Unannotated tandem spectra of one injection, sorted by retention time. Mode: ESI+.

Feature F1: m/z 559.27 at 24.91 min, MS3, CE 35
BEGIN PEAKS
523.401;13,
531.460;8,
541.307;100
END PEAKS

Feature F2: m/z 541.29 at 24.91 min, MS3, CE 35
BEGIN PEAKS
327.254;4,
345.139;6,
394.139;4,
452.285;5,
470.108;9,
478.148;3,
495.363;6,
505.417;9,
513.436;23,
523.271;100
END PEAKS

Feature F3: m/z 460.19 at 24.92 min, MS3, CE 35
BEGIN PEAKS
272.159;5,
341.316;3,
361.234;3,
414.220;5,
424.294;52,
432.290;10,
442.291;100
END PEAKS

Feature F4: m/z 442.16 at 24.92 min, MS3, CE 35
BEGIN PEAKS
235.988;5,
325.111;15,
341.215;6,
343.209;44,
379.170;6,
397.045;18,
406.293;20,
407.258;10,
424.221;100,
425.316;14
END PEAKS

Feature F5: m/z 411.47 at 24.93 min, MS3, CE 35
BEGIN PEAKS
301.050;4,
309.304;13,
337.886;10,
345.614;4,
354.301;8,
379.981;3,
388.962;5,
394.017;11,
402.943;100
END PEAKS

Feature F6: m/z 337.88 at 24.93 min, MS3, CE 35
BEGIN PEAKS
129.024;3,
169.113;4,
186.142;13,
285.905;3,
306.191;8,
309.276;4,
311.804;4,
320.411;29,
329.220;100,
329.876;25
END PEAKS

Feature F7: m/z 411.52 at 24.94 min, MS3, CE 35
BEGIN PEAKS
300.793;4,
309.335;9,
336.643;4,
337.848;14,
345.378;4,
354.480;7,
388.765;6,
394.073;10,
402.887;100
END PEAKS

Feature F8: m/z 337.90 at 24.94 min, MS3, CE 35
BEGIN PEAKS
129.043;9,
186.021;5,
311.597;4,
315.336;8,
320.321;6,
329.220;100,
329.909;13
END PEAKS

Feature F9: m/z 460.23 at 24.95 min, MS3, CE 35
BEGIN PEAKS
313.361;5,
342.910;5,
398.188;3,
406.237;5,
407.229;6,
415.129;3,
423.696;9,
424.317;50,
432.195;11,
442.247;100
END PEAKS

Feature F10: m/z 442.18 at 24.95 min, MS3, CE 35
BEGIN PEAKS
254.084;9,
272.026;8,
343.092;22,
396.924;19,
398.534;7,
406.124;17,
407.127;11,
414.171;6,
424.258;100,
425.201;38
END PEAKS

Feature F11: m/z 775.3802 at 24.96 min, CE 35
BEGIN PEAKS
345.074;4,
452.297;4,
490.360;4,
513.285;5,
523.298;17,
531.338;8,
541.300;89,
559.298;100,
561.307;17,
757.431;13
END PEAKS

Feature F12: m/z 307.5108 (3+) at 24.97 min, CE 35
BEGIN PEAKS
219.201;6,
247.127;6,
280.915;3,
286.737;4,
296.045;8,
329.394;9,
337.889;50,
402.944;17,
411.476;100
END PEAKS

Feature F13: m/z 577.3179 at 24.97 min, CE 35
BEGIN PEAKS
424.163;25,
425.246;9,
432.259;7,
442.158;47,
443.245;14,
460.197;100,
461.330;29,
541.364;13,
559.235;25,
560.288;8
END PEAKS

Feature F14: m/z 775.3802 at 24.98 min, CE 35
BEGIN PEAKS
525.328;19,
541.267;40,
542.279;100,
543.438;60,
559.421;53,
560.334;98,
561.293;71,
587.279;23,
658.467;19,
759.433;25
END PEAKS

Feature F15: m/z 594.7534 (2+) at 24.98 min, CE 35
BEGIN PEAKS
230.011;8,
347.268;13,
430.234;11,
448.118;25,
449.365;13,
545.973;23,
559.429;10,
576.332;100,
577.436;35,
887.532;7
END PEAKS

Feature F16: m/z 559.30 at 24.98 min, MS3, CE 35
BEGIN PEAKS
345.063;3,
470.108;5,
523.402;13,
531.332;5,
541.353;100
END PEAKS

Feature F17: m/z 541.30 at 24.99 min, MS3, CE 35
BEGIN PEAKS
345.180;4,
357.122;5,
412.286;5,
428.235;6,
452.260;5,
470.034;4,
495.718;8,
505.390;12,
513.384;32,
523.288;100
END PEAKS

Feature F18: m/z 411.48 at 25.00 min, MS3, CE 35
BEGIN PEAKS
133.052;6,
292.385;4,
309.258;15,
345.353;5,
354.403;14,
385.229;4,
388.907;6,
393.978;17,
402.784;100,
403.408;41
END PEAKS

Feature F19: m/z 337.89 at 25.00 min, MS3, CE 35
BEGIN PEAKS
129.126;7,
186.114;12,
280.757;5,
297.299;7,
306.379;4,
311.770;5,
320.200;21,
321.028;7,
329.206;100,
329.819;28
END PEAKS

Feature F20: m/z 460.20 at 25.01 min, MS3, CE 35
BEGIN PEAKS
343.014;5,
361.288;6,
414.257;4,
424.306;51,
432.335;12,
442.154;100
END PEAKS

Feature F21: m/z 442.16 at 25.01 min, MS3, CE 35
BEGIN PEAKS
227.070;4,
254.139;5,
272.176;6,
325.070;4,
343.055;32,
396.982;11,
406.190;18,
407.066;19,
424.199;100,
425.277;23
END PEAKS

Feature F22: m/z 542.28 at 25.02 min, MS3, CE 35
BEGIN PEAKS
270.130;5,
345.637;6,
395.044;11,
435.340;4,
470.453;3,
480.228;5,
496.623;4,
506.436;10,
514.406;25,
524.278;100
END PEAKS

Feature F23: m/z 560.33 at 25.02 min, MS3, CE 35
BEGIN PEAKS
373.273;3,
471.462;5,
524.269;7,
532.366;9,
541.034;7,
542.344;100
END PEAKS

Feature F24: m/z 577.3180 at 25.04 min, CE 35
BEGIN PEAKS
424.227;22,
425.282;10,
432.358;7,
442.168;48,
443.191;12,
460.220;100,
461.310;27,
541.297;12,
559.304;20,
560.326;9
END PEAKS

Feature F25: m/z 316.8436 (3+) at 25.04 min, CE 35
BEGIN PEAKS
129.006;6,
156.953;6,
294.944;7,
295.769;7,
301.013;11,
301.664;7,
391.507;6,
396.986;100
END PEAKS

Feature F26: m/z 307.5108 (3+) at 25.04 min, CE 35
BEGIN PEAKS
218.986;5,
247.083;7,
286.596;4,
329.374;9,
337.903;41,
402.951;16,
403.975;3,
411.488;100
END PEAKS

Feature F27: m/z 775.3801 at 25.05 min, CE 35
BEGIN PEAKS
541.291;37,
542.307;87,
543.387;41,
559.256;44,
560.316;100,
561.375;48,
562.375;25,
587.227;15,
758.666;14,
759.505;26
END PEAKS

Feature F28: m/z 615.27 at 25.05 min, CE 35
BEGIN PEAKS
470.317;6,
472.437;4,
498.208;11,
516.274;100,
517.313;8,
565.350;5,
570.885;5,
571.485;48,
585.489;6,
597.318;56
END PEAKS

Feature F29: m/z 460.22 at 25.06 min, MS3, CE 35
BEGIN PEAKS
272.248;4,
343.038;3,
361.121;8,
416.358;5,
424.158;43,
432.284;9,
442.204;100
END PEAKS

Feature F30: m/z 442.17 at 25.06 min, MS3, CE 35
BEGIN PEAKS
254.009;8,
272.194;7,
340.838;10,
343.178;48,
396.440;5,
397.278;18,
399.446;5,
406.300;42,
424.146;100,
425.354;35
END PEAKS

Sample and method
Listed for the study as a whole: food metagenome, blank sample
MS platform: LTQ-FT (Thermo Fisher Scientific)
Sample: food: Yogurt; organism: food metagenome
Study: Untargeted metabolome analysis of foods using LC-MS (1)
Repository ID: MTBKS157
